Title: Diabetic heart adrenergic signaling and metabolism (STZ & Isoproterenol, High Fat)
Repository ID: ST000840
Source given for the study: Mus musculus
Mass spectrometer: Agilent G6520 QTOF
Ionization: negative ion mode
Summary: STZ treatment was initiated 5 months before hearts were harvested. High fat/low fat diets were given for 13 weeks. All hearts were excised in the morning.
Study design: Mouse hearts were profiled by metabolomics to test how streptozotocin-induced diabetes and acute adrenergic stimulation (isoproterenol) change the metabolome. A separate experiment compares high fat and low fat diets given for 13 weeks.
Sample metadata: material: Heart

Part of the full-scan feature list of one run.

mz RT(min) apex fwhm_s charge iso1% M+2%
325.031 0.87 2.2e3 51 - - -
443.133 1.02 2.7e3 42 - - -
421.228 1.12 2.8e3 41 1 29 -
442.137 1.27 1.9e3 80 - - -
599.530 1.58 2.4e3 37 1 34 -
233.048 1.63 2.2e3 11 - - -
502.252 1.63 2.1e3 7 - - -
122.970 1.65 4.8e3 13 - - -
503.269 1.65 2.7e3 23 1 44 -
331.108 1.65 2.4e3 8 - - -
501.264 1.65 2.0e3 8 - - -
517.276 1.65 1.9e3 9 - - -
390.137 1.65 1.8e3 8 - - -
531.279 1.65 1.8e3 10 - - -
247.045 1.67 8.5e3 11 1 12 39
345.092 1.67 8.3e3 9 1 21 47
274.055 1.67 5.9e3 12 - - -
388.135 1.67 3.6e3 10 - - -
487.284 1.67 3.5e3 30 - - -
461.276 1.67 2.8e3 24 - - -
233.043 1.67 2.6e3 15 - - -
116.968 1.67 2.5e3 12 - - -
489.274 1.67 2.4e3 26 - - -
529.284 1.67 2.1e3 13 - - -
402.144 1.67 2.1e3 10 - - -
486.253 1.67 1.9e3 10 - - -
390.130 1.67 1.9e3 12 - - -
339.037 1.68 2.9e3 13 1 20 48
327.023 1.68 2.6e3 8 - - -
276.054 1.68 2.6e3 8 - - -
329.098 1.68 2.2e3 8 - - -
515.282 1.68 2.0e3 18 - - -
275.108 1.68 1.9e3 44 - - -
317.099 1.68 1.9e3 8 - - -
174.062 1.68 1.8e3 16 - - -
325.025 1.70 5.4e3 12 - - -
470.257 1.70 2.5e3 18 - - -
332.106 1.70 1.9e3 9 - - -
188.942 1.72 2.8e3 11 - - -
472.250 1.72 1.9e3 16 - - -
